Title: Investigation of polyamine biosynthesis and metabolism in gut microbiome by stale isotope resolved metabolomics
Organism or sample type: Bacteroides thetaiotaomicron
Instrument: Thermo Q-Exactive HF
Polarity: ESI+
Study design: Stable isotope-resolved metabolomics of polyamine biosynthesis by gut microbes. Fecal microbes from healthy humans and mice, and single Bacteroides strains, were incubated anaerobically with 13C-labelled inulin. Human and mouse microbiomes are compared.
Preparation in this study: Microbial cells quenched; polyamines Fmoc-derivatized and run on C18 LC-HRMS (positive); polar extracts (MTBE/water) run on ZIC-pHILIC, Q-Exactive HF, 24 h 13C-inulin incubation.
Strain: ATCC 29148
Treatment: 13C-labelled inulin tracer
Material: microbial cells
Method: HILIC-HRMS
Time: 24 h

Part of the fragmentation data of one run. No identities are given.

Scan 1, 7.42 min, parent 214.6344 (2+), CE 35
strong (>30%): 72.0814 175.1189 329.1930
medium (5-30%): 55.0550 70.0658 116.0709 127.0869 129.1024 158.0925 255.1451 272.1716 312.1664 330.1964
weak (<5%): 73.0848 112.0873 114.1028 155.0817 168.1130

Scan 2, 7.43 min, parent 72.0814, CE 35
strong (>30%): 55.0550 72.0814
medium (5-30%): 56.0503 57.0581 70.0658
weak (<5%): 53.0393 56.0583 56.1974 60.5182

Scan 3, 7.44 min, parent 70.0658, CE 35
strong (>30%): 70.0658
weak (<5%): 68.0502

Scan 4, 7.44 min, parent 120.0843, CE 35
strong (>30%): 74.0792
medium (5-30%): 73.0759 120.0849
weak (<5%): 72.0815 73.0848 120.0807

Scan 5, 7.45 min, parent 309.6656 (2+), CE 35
strong (>30%): 120.0810 177.1023 194.0846 244.1655 414.2346
medium (5-30%): 70.0658 84.0813 86.0607 116.0708 121.0843 127.0868 129.1022 147.1127 171.0765 207.6210 225.0868 226.1555 301.1869

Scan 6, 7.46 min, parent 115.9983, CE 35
strong (>30%): 70.0658
weak (<5%): 71.0692

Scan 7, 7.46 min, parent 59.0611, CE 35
strong (>30%): 59.0611
weak (<5%): 51.6642

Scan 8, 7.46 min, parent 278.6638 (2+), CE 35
strong (>30%): 72.0814 104.0532 149.0234 329.1935
medium (5-30%): 56.0503 70.0659 101.0714 116.0709 127.0867 129.0661 148.0606 175.1190 213.0867 255.1450 272.1718 304.8780 312.1668 428.2618

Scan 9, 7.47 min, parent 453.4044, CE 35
strong (>30%): 116.0708
medium (5-30%): 70.0658
weak (<5%): 117.0741

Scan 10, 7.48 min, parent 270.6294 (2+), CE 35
strong (>30%): 110.0716 156.0767
medium (5-30%): 70.0659 75.0560 84.0450 129.0660 141.0660 152.0342 155.0813 169.0610 207.2484 235.0826 252.1089 253.0929 284.1353 355.1726 394.5636
weak (<5%): 421.2852

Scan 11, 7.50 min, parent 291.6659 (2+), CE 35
strong (>30%): 70.0659 72.0815 84.0450 129.1025 232.0815 240.1345
medium (5-30%): 84.0814 112.0396 118.0864 160.1120 205.5187 209.1291 215.1390 225.0872 260.1502 304.8701 351.1667 448.2187

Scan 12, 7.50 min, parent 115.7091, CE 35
strong (>30%): 70.0658

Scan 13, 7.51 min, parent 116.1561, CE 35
strong (>30%): 70.0658
weak (<5%): 71.0691

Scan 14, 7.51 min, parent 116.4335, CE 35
strong (>30%): 70.0658
weak (<5%): 71.0691

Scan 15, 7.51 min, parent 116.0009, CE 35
strong (>30%): 70.0658
weak (<5%): 71.0692

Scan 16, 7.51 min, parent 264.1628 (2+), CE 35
strong (>30%): 70.0659 72.0814 86.0970 129.1023 171.0766 244.1656 301.1871 414.2345
medium (5-30%): 84.0815 86.0607 127.0868 143.0817 147.1129 150.0585 155.0816 207.6207 226.1553 372.2224

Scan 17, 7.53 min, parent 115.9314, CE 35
strong (>30%): 70.0658
weak (<5%): 71.0692

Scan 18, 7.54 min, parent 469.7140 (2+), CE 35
strong (>30%): 70.0658 90.0555 116.0709 141.0658 147.0764 159.0764 171.0765 268.1292 438.1979
medium (5-30%): 86.0606 127.0867 141.1024 155.0816 169.0970 187.0713 202.9573 226.1186 485.2338

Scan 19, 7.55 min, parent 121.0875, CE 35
strong (>30%): 74.0792 121.0876
weak (<5%): 73.0759

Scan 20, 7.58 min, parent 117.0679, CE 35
strong (>30%): 70.0658
medium (5-30%): 71.0692
weak (<5%): 62.9507 68.0699 70.9184 73.9032 111.9498 111.9686

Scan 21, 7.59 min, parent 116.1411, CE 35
strong (>30%): 70.0658
weak (<5%): 71.0692

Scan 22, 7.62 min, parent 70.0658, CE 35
strong (>30%): 70.0658
weak (<5%): 68.0502

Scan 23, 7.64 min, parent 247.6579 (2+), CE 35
strong (>30%): 70.0658 72.0815 84.0814 98.9846 148.0605 183.1129
medium (5-30%): 84.0450 86.0970 110.0718 118.0865 130.0498 142.0864 147.1129 173.0210 216.1420 225.0430 229.1183 229.1552

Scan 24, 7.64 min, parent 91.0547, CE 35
strong (>30%): 91.0547
medium (5-30%): 67.9400 72.0814 83.8755

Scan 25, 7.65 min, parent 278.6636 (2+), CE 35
strong (>30%): 70.0658 72.0815 101.0714 104.0532 149.0234 175.1191 329.1931 428.2612
medium (5-30%): 56.0503 84.0813 127.0867 129.0659 129.1024 130.0863 147.1129 255.1452 272.1715 312.1665

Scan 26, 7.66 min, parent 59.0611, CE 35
strong (>30%): 59.0611
weak (<5%): 53.9269 56.2222

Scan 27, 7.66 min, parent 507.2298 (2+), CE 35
strong (>30%): 86.0606 116.0709 127.0868 155.0813 171.0764 217.1182
medium (5-30%): 84.0815 86.0971 129.1026 143.0817 143.1180 171.1132 189.0873 199.1080 256.1295 260.1243 268.1299 726.3879

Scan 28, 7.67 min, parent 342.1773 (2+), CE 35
strong (>30%): 70.0658 129.1025 278.1481
medium (5-30%): 84.0814 101.0714 110.0717 116.0709 127.0869 155.0818 156.0769 175.1191 199.1073 203.4610 226.1549 244.1658 304.8657 329.1929 458.2357

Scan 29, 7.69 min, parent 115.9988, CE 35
strong (>30%): 70.0658
weak (<5%): 71.0692

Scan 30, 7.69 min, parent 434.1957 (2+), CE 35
strong (>30%): 70.0658 438.1986
medium (5-30%): 84.0449 84.0815 86.0606 86.0971 102.0553 127.0865 129.1022 141.0658 155.0816 159.0764 171.0764 187.0714 189.0869 244.1297 268.1290 511.2516

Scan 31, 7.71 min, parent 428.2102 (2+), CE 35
strong (>30%): 70.0658 127.0867 155.0816 255.1448
medium (5-30%): 84.0813 104.0532 110.0716 115.0869 129.1024 156.0769 175.1189 215.1141 272.1720 312.1674 329.1928 411.2349 513.2783 570.3007

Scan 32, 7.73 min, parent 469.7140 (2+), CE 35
strong (>30%): 70.0658 147.0764 155.0815 171.0761
medium (5-30%): 86.0605 90.0555 116.0710 127.0869 141.0659 159.0764 169.0972 187.0716 202.2423 226.1185 268.1292 304.8668 438.1978 485.2359

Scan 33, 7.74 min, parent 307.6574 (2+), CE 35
strong (>30%): 70.0658 127.0867 155.0815 175.1190 329.1927 460.2335
medium (5-30%): 104.0531 116.0708 143.1178 153.1023 158.0925 201.1056 255.1449 272.1713 279.1472 312.1664 330.1953 461.2365

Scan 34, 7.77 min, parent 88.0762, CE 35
strong (>30%): 88.0762
weak (<5%): 70.0658 72.0450 79.8986 80.0019

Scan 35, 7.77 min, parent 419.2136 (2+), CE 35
strong (>30%): 70.0658 127.0867 155.0815
medium (5-30%): 84.0814 86.0970 129.1024 175.1189 182.0813 187.1075 197.1036 226.1184 244.1291 255.1449 278.1478 329.1930 555.2885 566.3408 612.3099

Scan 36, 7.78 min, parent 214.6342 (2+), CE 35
strong (>30%): 84.0814 168.1131
medium (5-30%): 70.0658 72.0814 90.0918 110.0717 111.0749 129.1023 156.0769 157.0801 169.1165 175.1192 196.0914 272.1714 329.1933
weak (<5%): 125.0068 179.0644 197.0921

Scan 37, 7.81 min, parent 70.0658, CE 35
strong (>30%): 70.0658
weak (<5%): 68.0502

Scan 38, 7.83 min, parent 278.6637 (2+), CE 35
strong (>30%): 70.0658 72.0815 104.0532 129.1024 147.1128 149.0234 329.1930
medium (5-30%): 56.0503 84.0814 101.0713 115.0868 127.0869 129.0659 130.0864 175.1191 255.1451 312.1666 428.2612

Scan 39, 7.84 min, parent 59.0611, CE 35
strong (>30%): 59.0611
weak (<5%): 54.1757 56.1127 56.1145 56.1486 56.1645

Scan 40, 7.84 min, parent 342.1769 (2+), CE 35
strong (>30%): 70.0658 278.1478 329.1930
medium (5-30%): 127.0867 129.0660 129.1024 155.0816 175.1190 226.1547 244.1651 255.1451 272.1720 278.6495 306.6587 312.1660 330.1963 440.2248 458.2357

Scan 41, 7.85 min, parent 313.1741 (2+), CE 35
strong (>30%): 70.0658 192.0327 249.1452 329.1928 400.2304
medium (5-30%): 127.0868 129.0662 141.1023 155.0814 175.1193 193.1338 194.0483 202.0197 249.6468 255.1456 304.8764 401.2335 497.2828

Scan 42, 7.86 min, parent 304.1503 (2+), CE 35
strong (>30%): 84.0813 86.0970 127.0503 129.1023 132.1019 260.1967
medium (5-30%): 70.0658 72.0814 113.0600 130.0864 145.0607 147.1127 148.0604 202.4532 205.0821 227.1023 243.1704 287.1236

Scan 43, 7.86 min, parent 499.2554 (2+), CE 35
strong (>30%): 70.0658 86.0606 143.1179 171.0761 414.2032 414.7052
medium (5-30%): 86.0969 110.0715 127.0865 129.1023 141.1023 143.0813 155.0815 329.1693 329.6702 489.2409 560.2778 714.3512

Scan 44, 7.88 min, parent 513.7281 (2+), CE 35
strong (>30%): 86.0606 171.0765 260.1241
medium (5-30%): 86.0972 110.0717 127.0868 143.0817 147.0766 155.0817 156.0771 187.1077 189.0871 202.9992 226.1185 242.1138 304.8638 304.8842 454.1935

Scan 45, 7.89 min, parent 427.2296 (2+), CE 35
strong (>30%): 70.0658 86.0606 86.0970 143.0816 171.0764 363.2003 442.2405
medium (5-30%): 101.0713 110.0717 127.0867 129.1024 155.0817 156.0769 175.1191 187.1080 255.1450 363.7018 425.2143

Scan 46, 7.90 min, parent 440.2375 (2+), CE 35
strong (>30%): 70.0658 127.0868 155.0816 612.3101
medium (5-30%): 86.0607 86.0969 104.0710 110.0717 136.0759 143.0818 171.0767 175.1189 183.1494 250.1554 255.1456 304.8639 555.2896 613.3098

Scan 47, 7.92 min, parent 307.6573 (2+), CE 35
strong (>30%): 70.0658 127.0867 155.0814 329.1929 460.2333
medium (5-30%): 72.0815 86.0969 104.0534 116.0706 136.0617 152.0567 175.1191 205.4936 255.1454 272.1719 279.1464 312.1664 461.2371

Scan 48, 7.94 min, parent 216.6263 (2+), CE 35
strong (>30%): 70.0657 72.0815 83.0610 84.0814 86.0606 86.0970 106.0504 120.0813 126.0552 129.1025 171.0767 175.1189 183.6108 198.0766 199.0710 203.5619 288.2031 304.8784

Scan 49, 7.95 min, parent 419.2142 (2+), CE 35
strong (>30%): 70.0658 127.0868 155.0816
medium (5-30%): 84.0815 115.0868 129.1024 175.1186 187.1080 226.1185 255.1451 278.1478 286.1511 287.1543 329.1932 390.7033 458.2352 555.2875 612.3085

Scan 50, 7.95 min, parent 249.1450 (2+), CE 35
strong (>30%): 70.0658 400.2302
medium (5-30%): 72.0815 73.0848 84.0814 141.1022 146.0270 148.0606 175.1190 184.1165 255.1448 329.1933 401.2337
weak (<5%): 71.0692 100.0220 149.0639 249.1451 383.2046

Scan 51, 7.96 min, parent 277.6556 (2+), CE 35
strong (>30%): 70.0658
medium (5-30%): 72.0815 84.0814 101.0714 104.0533 110.0718 115.0870 127.0870 129.1023 130.0862 147.1128 175.1193 231.0796 255.1448 304.8658 329.1931 440.2259 457.2531

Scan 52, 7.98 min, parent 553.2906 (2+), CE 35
strong (>30%): 101.0714 127.0868 129.1024 155.0815 171.0767 229.1182 268.1292 382.7066 466.2408 667.3510 764.4033 821.4265
medium (5-30%): 84.0449 86.0607 120.0810 187.1075 211.1076 822.4315

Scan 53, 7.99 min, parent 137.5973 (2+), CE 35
strong (>30%): 70.0658 72.0814 116.0708 175.1191
medium (5-30%): 55.0550 60.0564 60.4092 62.8417 65.1739 76.7570 83.4594 92.0581 105.7942 120.0527 130.0974 158.0924 208.3106 222.8268

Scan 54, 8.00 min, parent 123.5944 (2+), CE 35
strong (>30%): 72.0815 84.0814 95.0497 95.0609 130.0865
medium (5-30%): 55.0551 80.0500 96.0449 97.0764 107.0608 109.0638 206.8394
weak (<5%): 66.2010 85.0846 96.0531 147.1127 154.7771 220.0961

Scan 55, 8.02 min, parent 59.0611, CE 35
strong (>30%): 59.0612
medium (5-30%): 58.0659
weak (<5%): 59.0356

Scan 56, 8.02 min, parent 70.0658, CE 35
strong (>30%): 70.0658
weak (<5%): 63.0418 67.9063 68.0502

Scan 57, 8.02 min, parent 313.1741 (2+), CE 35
strong (>30%): 70.0658 249.1452 329.1932 400.2303
medium (5-30%): 101.0715 127.0868 129.0660 141.1023 155.0815 169.0973 175.1190 192.0325 226.1187 249.6469 255.1450 383.2021 401.2332 497.2827

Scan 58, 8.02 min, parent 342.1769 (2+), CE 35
strong (>30%): 70.0658 278.1478 329.1930 458.2356
medium (5-30%): 101.0714 127.0868 129.0659 129.1025 155.0815 175.1188 255.1452 272.1718 278.6493 306.6589 395.2035 440.2245
weak (<5%): 169.0609 459.2377

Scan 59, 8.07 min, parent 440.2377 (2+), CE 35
strong (>30%): 70.0658 127.0868 155.0815 612.3099
medium (5-30%): 86.0607 86.0970 104.0709 143.0816 171.0765 183.1492 250.1550 255.1454 425.2151 442.2405 555.2887 556.2912 613.3123 725.3942

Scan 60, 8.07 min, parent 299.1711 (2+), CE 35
strong (>30%): 70.0658 127.0868 166.0723 235.1422 244.1656 301.1870 372.2238 469.2772
medium (5-30%): 84.0813 98.0605 101.0714 110.0716 129.0660 129.1024 147.1127 155.0818 226.1192 526.2990
